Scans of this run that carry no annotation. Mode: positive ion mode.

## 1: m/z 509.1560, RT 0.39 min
```
113.033  4%
177.054  2%
229.085  4%
230.049  2%
245.119  3%
251.068  46%
252.071  6%
259.098  4%
260.101  2%
261.104  4%
269.077  9%
270.080  3%
281.078  100%
282.084  14%
283.079  2%
289.091  5%
299.089  16%
300.092  3%
```

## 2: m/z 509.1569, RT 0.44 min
```
113.033  8%
203.021  2%
229.087  6%
230.090  4%
245.077  3%
245.117  3%
251.068  39%
252.070  10%
259.096  3%
260.100  2%
261.105  3%
269.076  6%
281.078  100%
282.082  15%
289.090  5%
299.090  15%
300.095  4%
327.160  3%
```

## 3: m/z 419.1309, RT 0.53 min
```
85.028  48%
97.028  16%
127.039  17%
145.050  51%
152.106  17%
163.060  11%
185.012  45%
203.022  22%
221.029  18%
234.057  20%
245.031  20%
259.089  13%
263.045  13%
286.081  35%
305.050  26%
323.064  14%
409.102  100%
410.104  10%
```

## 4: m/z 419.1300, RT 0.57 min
```
81.033  14%
85.028  44%
91.036  13%
97.029  12%
124.990  19%
127.037  26%
145.048  78%
146.052  8%
185.011  27%
203.020  28%
234.063  12%
245.035  8%
263.044  11%
286.080  44%
289.086  16%
305.055  9%
409.102  100%
410.098  11%
```

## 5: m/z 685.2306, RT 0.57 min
```
127.038  22%
145.048  41%
177.055  8%
185.011  44%
203.021  13%
245.031  22%
259.095  33%
263.044  18%
286.081  100%
287.081  11%
289.091  10%
305.054  17%
323.062  11%
409.102  45%
419.129  68%
420.130  8%
571.150  34%
572.155  10%
```

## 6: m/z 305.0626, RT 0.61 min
```
97.026  20%
137.057  27%
144.047  25%
145.031  34%
152.068  25%
161.056  25%
177.052  51%
185.013  19%
189.053  36%
203.187  26%
229.087  57%
248.124  25%
259.098  100%
260.098  37%
281.078  26%
289.046  20%
290.078  26%
305.066  70%
```

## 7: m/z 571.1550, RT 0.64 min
```
81.031  14%
125.056  30%
163.150  7%
189.122  7%
221.188  6%
229.086  14%
243.173  49%
244.176  10%
259.096  14%
271.096  10%
285.112  7%
289.088  19%
303.109  13%
327.158  56%
328.164  13%
345.242  100%
346.237  12%
571.148  17%
```

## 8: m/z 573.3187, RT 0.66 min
```
81.031  20%
125.060  20%
229.084  8%
243.172  33%
244.178  6%
251.067  6%
259.095  15%
271.096  8%
285.114  8%
311.072  5%
327.159  46%
328.163  10%
337.053  7%
343.218  6%
345.240  100%
346.246  24%
349.140  100%
350.147  14%
```

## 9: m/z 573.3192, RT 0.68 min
```
81.030  24%
125.057  38%
175.038  7%
229.086  16%
243.172  35%
251.069  7%
253.084  7%
259.097  25%
271.095  9%
272.103  8%
285.116  12%
327.101  8%
327.160  60%
328.166  12%
345.241  100%
346.242  29%
349.141  94%
350.144  14%
```

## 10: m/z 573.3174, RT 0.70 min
```
81.031  26%
125.057  16%
183.106  7%
188.071  7%
229.084  7%
243.171  35%
244.175  8%
259.097  17%
271.096  7%
297.112  7%
327.159  56%
328.165  17%
343.233  7%
345.242  100%
346.243  32%
347.249  7%
349.140  97%
350.144  12%
```

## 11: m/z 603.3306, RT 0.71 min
```
81.030  15%
125.057  16%
239.075  8%
243.173  33%
244.177  9%
259.093  22%
271.094  6%
281.083  15%
285.116  5%
289.090  25%
327.159  78%
328.164  11%
344.096  7%
345.189  7%
345.240  78%
346.245  18%
349.142  100%
350.145  16%
```

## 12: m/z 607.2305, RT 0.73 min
```
118.092  3%
125.054  5%
158.997  3%
163.143  3%
183.093  3%
188.073  5%
243.176  3%
259.097  3%
281.078  9%
287.114  3%
289.089  12%
313.146  4%
344.092  5%
345.246  9%
346.250  10%
349.140  100%
350.147  18%
351.147  5%
```

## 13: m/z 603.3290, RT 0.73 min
```
81.031  8%
125.056  14%
203.053  5%
241.042  4%
243.170  20%
244.178  10%
259.095  18%
260.104  6%
271.098  11%
281.080  8%
289.088  34%
327.157  70%
328.164  12%
343.224  7%
345.238  64%
346.238  10%
349.140  100%
350.146  19%
```

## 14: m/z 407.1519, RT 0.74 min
```
95.084  7%
120.078  8%
145.028  19%
147.041  7%
166.090  9%
177.057  10%
181.081  11%
203.180  6%
222.966  7%
229.056  9%
229.085  24%
233.030  9%
234.084  6%
384.105  8%
385.090  19%
393.134  9%
405.170  10%
407.153  100%
```

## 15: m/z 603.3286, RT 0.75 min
```
81.031  24%
125.054  10%
145.049  7%
229.086  7%
239.071  9%
243.174  28%
244.178  8%
259.098  19%
271.095  7%
281.074  8%
289.086  18%
327.158  54%
328.160  10%
344.097  7%
345.240  73%
346.246  18%
349.141  100%
350.144  13%
```

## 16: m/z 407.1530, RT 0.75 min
```
105.031  5%
145.031  11%
158.986  5%
162.058  5%
163.060  9%
166.082  9%
174.966  7%
177.055  24%
213.050  6%
215.017  6%
223.034  5%
229.085  8%
232.097  7%
259.096  5%
281.069  5%
288.050  6%
405.176  12%
407.151  100%
```

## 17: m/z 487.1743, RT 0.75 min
```
166.084  2%
175.036  2%
189.052  4%
203.032  1%
205.048  2%
217.048  3%
227.067  4%
228.073  2%
229.047  10%
229.085  25%
230.050  2%
230.087  3%
243.104  3%
244.103  1%
245.118  2%
259.096  100%
260.100  21%
261.102  2%
```

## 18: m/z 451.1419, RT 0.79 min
```
105.032  9%
146.059  15%
188.070  10%
205.097  9%
214.061  10%
221.084  9%
224.109  9%
229.083  42%
230.085  8%
242.112  8%
244.044  9%
259.102  18%
292.123  10%
306.099  11%
365.101  30%
366.107  23%
449.152  27%
451.141  100%
```

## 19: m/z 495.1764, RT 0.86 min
```
127.039  7%
145.026  12%
175.037  11%
177.054  76%
188.069  8%
211.097  19%
229.088  7%
251.068  40%
259.096  17%
265.083  100%
265.154  53%
266.087  22%
266.158  16%
267.043  9%
267.099  59%
268.103  18%
327.159  7%
493.156  10%
```

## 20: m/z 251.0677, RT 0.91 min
```
91.052  2%
105.032  2%
108.053  2%
129.016  2%
145.033  2%
145.049  2%
171.042  2%
191.044  3%
193.081  2%
195.067  2%
195.101  2%
200.042  2%
201.005  2%
204.030  2%
207.075  4%
221.076  3%
228.072  2%
251.068  100%
```

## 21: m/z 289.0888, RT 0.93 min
```
127.038  25%
159.040  11%
168.052  6%
175.036  9%
185.044  8%
191.036  7%
202.088  7%
229.084  100%
230.088  22%
230.114  6%
243.046  14%
251.068  42%
259.094  12%
266.067  14%
275.075  34%
277.061  7%
285.047  9%
289.090  85%
```

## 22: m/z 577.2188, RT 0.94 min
```
81.030  5%
125.057  3%
183.101  2%
188.074  3%
195.064  2%
205.095  4%
229.089  3%
243.171  4%
244.174  4%
259.097  4%
261.057  4%
265.153  3%
345.243  8%
346.243  11%
347.246  5%
349.140  100%
350.145  25%
351.143  3%
```

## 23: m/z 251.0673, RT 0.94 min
```
105.029  1%
136.064  3%
157.040  1%
166.921  1%
187.018  1%
193.048  1%
193.080  1%
195.060  1%
195.101  1%
203.033  1%
209.038  1%
221.066  2%
223.028  1%
230.069  2%
232.996  1%
233.093  1%
234.987  1%
251.070  100%
```

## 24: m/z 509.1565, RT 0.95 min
```
145.026  1%
169.051  2%
225.084  2%
229.085  3%
251.068  44%
252.068  7%
259.095  3%
260.103  2%
261.103  4%
265.156  2%
267.101  1%
269.080  7%
280.132  2%
281.078  100%
282.082  13%
283.088  2%
299.088  15%
300.092  3%
```

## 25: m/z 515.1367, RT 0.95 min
```
188.072  5%
189.054  2%
205.092  2%
213.055  2%
217.047  2%
227.070  3%
229.045  11%
229.084  3%
241.084  2%
243.063  2%
243.098  4%
244.074  2%
259.096  100%
260.100  12%
261.097  2%
287.108  2%
289.088  7%
515.134  11%
```

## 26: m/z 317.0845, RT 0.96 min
```
101.021  6%
105.032  100%
106.033  9%
123.028  3%
123.042  5%
129.016  4%
137.022  12%
153.056  4%
155.035  10%
158.090  3%
189.054  4%
195.067  7%
213.156  4%
238.037  3%
255.072  3%
259.094  9%
306.288  3%
317.082  15%
```

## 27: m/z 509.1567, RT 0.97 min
```
167.070  1%
169.048  2%
177.056  3%
229.087  1%
230.089  2%
251.067  45%
252.070  11%
259.094  2%
260.098  3%
261.107  2%
265.155  1%
269.077  10%
270.078  2%
281.078  100%
282.082  18%
283.084  2%
299.090  20%
300.094  3%
```

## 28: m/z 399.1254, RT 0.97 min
```
85.027  22%
121.066  11%
145.050  20%
150.090  11%
163.060  17%
169.082  17%
177.053  67%
190.086  12%
221.019  11%
234.122  14%
235.119  28%
290.084  12%
307.163  12%
325.110  13%
349.055  13%
386.110  16%
397.184  33%
399.127  100%
```

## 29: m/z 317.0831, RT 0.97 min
```
77.036  5%
104.998  3%
105.033  100%
106.039  7%
123.043  12%
125.053  3%
129.022  4%
137.023  8%
155.032  9%
195.068  4%
203.074  3%
229.089  5%
251.056  3%
259.096  14%
273.096  4%
297.066  5%
315.104  5%
317.083  16%
```

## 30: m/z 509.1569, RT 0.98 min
```
145.030  2%
167.074  2%
169.049  2%
177.053  4%
229.085  2%
251.068  47%
252.071  9%
253.070  2%
260.099  3%
261.099  2%
265.079  1%
269.078  9%
281.079  100%
282.083  16%
283.082  2%
299.089  14%
300.094  2%
401.112  2%
```

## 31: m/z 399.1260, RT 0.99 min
```
145.027  21%
163.061  25%
177.053  64%
178.057  16%
189.072  16%
197.009  20%
203.028  24%
234.112  31%
235.113  23%
237.027  30%
280.083  18%
281.082  23%
307.164  15%
333.064  20%
386.111  62%
397.071  20%
397.150  15%
399.126  100%
```

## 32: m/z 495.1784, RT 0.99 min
```
145.024  6%
177.053  47%
178.061  14%
188.071  7%
211.093  8%
229.088  9%
248.128  8%
251.068  41%
265.084  96%
265.155  49%
266.081  15%
266.159  9%
267.038  8%
267.099  100%
268.097  7%
389.034  6%
472.081  6%
493.138  9%
```

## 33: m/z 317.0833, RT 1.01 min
```
97.027  3%
101.022  7%
105.033  100%
106.036  17%
123.042  12%
129.019  3%
137.023  9%
147.036  3%
153.053  4%
155.035  10%
162.053  3%
227.068  4%
229.050  4%
230.091  4%
243.061  3%
259.095  10%
315.105  4%
317.084  8%
```

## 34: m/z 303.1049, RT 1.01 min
```
85.028  30%
97.026  10%
105.033  12%
121.063  8%
122.025  8%
128.062  9%
162.052  8%
174.970  11%
229.049  13%
245.117  12%
254.076  8%
258.048  8%
259.096  49%
272.077  9%
281.071  45%
290.082  100%
290.238  9%
303.105  55%
```

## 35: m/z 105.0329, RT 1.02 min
```
77.038  24%
81.011  11%
95.052  8%
99.022  9%
105.031  100%
```

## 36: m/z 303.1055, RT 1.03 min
```
81.068  9%
85.026  9%
119.086  9%
128.998  10%
143.046  9%
163.077  9%
187.148  9%
219.020  10%
229.082  33%
235.030  10%
259.098  50%
267.022  9%
275.071  11%
281.076  18%
282.073  15%
290.080  44%
301.118  13%
303.103  100%
```

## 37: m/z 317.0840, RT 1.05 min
```
101.021  6%
105.033  100%
106.036  16%
122.026  3%
123.043  17%
137.023  12%
147.030  4%
149.062  2%
153.054  4%
155.036  9%
195.063  3%
229.043  2%
229.077  3%
259.094  7%
296.084  5%
297.057  7%
315.104  8%
317.086  20%
```

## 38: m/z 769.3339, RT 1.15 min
```
85.028  36%
97.026  6%
127.039  27%
145.049  87%
163.059  100%
164.066  7%
177.054  6%
223.117  57%
224.118  6%
251.067  9%
281.078  20%
289.092  8%
299.089  6%
325.114  94%
326.115  16%
387.160  8%
389.181  6%
407.154  17%
```

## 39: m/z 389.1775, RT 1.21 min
```
117.034  10%
122.021  3%
134.032  5%
140.032  4%
145.028  26%
146.032  6%
149.058  5%
177.054  100%
178.057  5%
179.068  4%
207.065  12%
229.088  4%
231.062  4%
249.069  4%
327.160  6%
349.142  4%
387.164  35%
389.181  85%
```

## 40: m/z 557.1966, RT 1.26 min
```
118.064  6%
130.067  2%
132.079  3%
144.081  5%
146.059  30%
147.062  3%
159.090  3%
170.057  3%
188.070  88%
189.072  13%
192.064  2%
205.097  100%
206.098  11%
229.085  3%
327.158  10%
328.162  3%
331.098  3%
554.289  2%
```

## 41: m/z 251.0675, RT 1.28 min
```
85.031  7%
86.030  5%
87.007  8%
97.028  8%
105.018  6%
145.028  5%
159.039  6%
163.037  6%
177.054  5%
190.046  5%
204.063  8%
207.065  5%
217.086  7%
232.057  6%
232.093  5%
233.081  6%
235.167  7%
251.068  100%
```

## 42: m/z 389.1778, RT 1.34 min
```
117.033  4%
145.027  28%
146.031  2%
149.059  5%
177.054  100%
178.058  13%
179.059  2%
189.126  2%
207.066  5%
207.137  5%
225.150  2%
227.120  2%
227.163  2%
249.073  2%
327.157  4%
387.088  6%
387.161  19%
389.178  99%
```

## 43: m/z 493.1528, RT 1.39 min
```
145.028  16%
149.058  2%
177.054  93%
178.058  11%
229.086  3%
245.102  3%
248.125  5%
265.089  4%
265.154  100%
266.157  20%
267.098  4%
267.161  3%
309.113  3%
311.116  3%
407.150  6%
449.162  14%
450.158  2%
493.153  36%
```

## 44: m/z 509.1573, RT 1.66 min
```
145.033  3%
150.090  3%
177.055  15%
251.068  41%
252.074  6%
259.096  2%
260.095  3%
269.077  5%
270.081  5%
281.078  100%
282.083  14%
299.089  15%
326.140  7%
488.182  4%
489.186  4%
506.228  9%
507.195  4%
507.241  4%
```

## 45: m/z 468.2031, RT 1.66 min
```
202.047  25%
202.088  22%
218.116  21%
219.050  18%
220.095  28%
229.089  29%
234.073  61%
273.094  24%
288.122  31%
306.134  68%
307.136  22%
328.139  33%
329.142  18%
346.153  23%
364.168  40%
380.179  26%
422.183  25%
466.169  100%
```

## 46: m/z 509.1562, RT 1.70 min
```
127.038  5%
145.028  5%
167.069  4%
177.052  18%
207.064  5%
251.067  50%
252.068  5%
269.077  7%
281.078  100%
282.082  18%
299.089  13%
300.087  4%
326.136  11%
469.206  5%
488.195  6%
489.187  7%
506.227  16%
507.225  10%
```

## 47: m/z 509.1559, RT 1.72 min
```
127.038  9%
145.025  7%
145.060  7%
177.057  27%
229.089  8%
251.066  67%
252.072  13%
269.075  12%
281.079  100%
282.083  21%
299.090  23%
300.091  10%
326.137  16%
327.140  8%
488.190  12%
489.187  7%
506.228  21%
507.207  20%
```

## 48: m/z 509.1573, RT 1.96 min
```
145.027  28%
177.054  100%
178.056  16%
187.112  14%
188.068  22%
210.090  15%
242.116  71%
251.067  39%
259.096  51%
260.100  12%
260.129  22%
281.077  75%
282.083  14%
299.090  23%
326.137  45%
327.141  13%
488.189  29%
489.195  13%
```

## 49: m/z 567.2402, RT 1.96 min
```
177.054  8%
206.081  11%
207.064  8%
227.160  6%
229.085  6%
249.113  6%
252.086  6%
259.118  56%
260.118  8%
277.129  10%
284.113  10%
302.125  12%
379.162  6%
421.175  8%
439.181  16%
481.205  65%
482.205  21%
567.243  100%
```

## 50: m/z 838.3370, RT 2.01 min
```
110.071  18%
153.127  5%
177.054  7%
179.092  9%
197.102  6%
208.066  4%
225.098  12%
249.111  11%
257.139  7%
259.097  5%
267.121  6%
285.134  6%
372.165  9%
503.204  5%
604.240  5%
691.273  5%
810.351  4%
838.339  100%
```

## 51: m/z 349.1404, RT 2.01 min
```
109.099  7%
133.102  12%
144.041  3%
145.050  4%
145.065  4%
151.111  17%
201.060  3%
221.083  4%
234.056  3%
243.113  4%
244.179  3%
252.086  4%
271.107  4%
273.120  4%
303.138  4%
329.096  4%
340.114  3%
349.140  100%
```

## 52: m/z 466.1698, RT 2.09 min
```
127.037  3%
133.048  8%
135.116  11%
165.089  3%
173.082  12%
200.069  31%
218.080  90%
219.084  14%
260.093  5%
290.103  4%
320.114  7%
344.112  28%
345.117  6%
362.123  18%
363.125  4%
380.132  55%
381.134  12%
466.171  100%
```

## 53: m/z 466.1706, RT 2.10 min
```
127.038  4%
133.047  7%
135.116  11%
172.078  4%
173.084  19%
177.053  6%
200.070  28%
218.080  62%
219.086  15%
229.086  4%
260.087  6%
290.098  4%
320.112  5%
344.113  20%
362.121  20%
380.133  50%
381.135  10%
466.172  100%
```

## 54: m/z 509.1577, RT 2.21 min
```
137.059  5%
145.027  4%
147.043  5%
175.036  6%
177.055  17%
181.049  9%
207.065  22%
208.070  6%
251.067  54%
252.068  9%
267.099  4%
269.081  5%
281.077  100%
282.082  22%
299.086  16%
300.094  4%
326.134  8%
506.198  6%
```

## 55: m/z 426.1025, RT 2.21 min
```
85.028  6%
127.038  4%
132.043  3%
145.048  3%
151.040  3%
162.054  27%
163.077  9%
167.069  15%
168.073  3%
177.051  3%
178.050  100%
179.052  11%
189.056  3%
205.086  8%
265.109  6%
405.092  4%
424.089  12%
426.104  25%
```

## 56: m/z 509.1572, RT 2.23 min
```
145.029  18%
150.089  5%
167.108  3%
177.055  46%
181.048  7%
203.067  4%
207.066  12%
228.100  3%
251.068  61%
252.073  13%
269.080  9%
281.078  100%
282.079  22%
299.090  15%
326.137  37%
327.139  20%
348.276  7%
385.144  4%
```

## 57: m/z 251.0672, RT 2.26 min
```
105.072  6%
117.088  5%
144.060  8%
145.026  7%
153.087  9%
160.050  6%
160.126  6%
175.075  6%
180.063  8%
181.124  7%
183.082  6%
187.074  8%
187.096  10%
207.041  5%
217.125  6%
232.063  12%
237.031  6%
251.070  100%
```

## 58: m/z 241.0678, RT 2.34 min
```
131.049  19%
146.872  11%
159.041  13%
159.064  15%
160.988  10%
173.060  12%
181.046  26%
183.079  14%
189.053  45%
191.000  32%
195.043  18%
201.047  10%
213.056  22%
220.029  13%
227.025  11%
229.033  46%
230.039  10%
241.071  100%
```

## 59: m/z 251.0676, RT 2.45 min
```
82.033  8%
86.028  10%
87.009  8%
87.097  8%
93.069  10%
109.062  8%
127.030  11%
146.072  10%
149.098  10%
157.085  9%
158.994  10%
163.148  8%
168.996  8%
169.101  10%
192.143  13%
225.205  9%
237.974  8%
251.069  100%
```

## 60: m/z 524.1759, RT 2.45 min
```
133.063  7%
137.061  22%
148.038  5%
163.074  7%
204.064  37%
205.068  6%
219.101  11%
226.085  10%
228.064  5%
258.111  49%
259.114  13%
265.079  5%
267.098  8%
276.123  100%
277.126  22%
295.132  7%
327.159  12%
524.177  97%
```

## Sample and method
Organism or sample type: Citrus sinensis
Acquired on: maXis 4G
Preparation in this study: Leaves extracted with ethanol; LC-MS on a maXis 4G QTOF mass spectrometer.
Method: maXis 4G LC-MS
Material: leaf
Extract: ethanol
Study: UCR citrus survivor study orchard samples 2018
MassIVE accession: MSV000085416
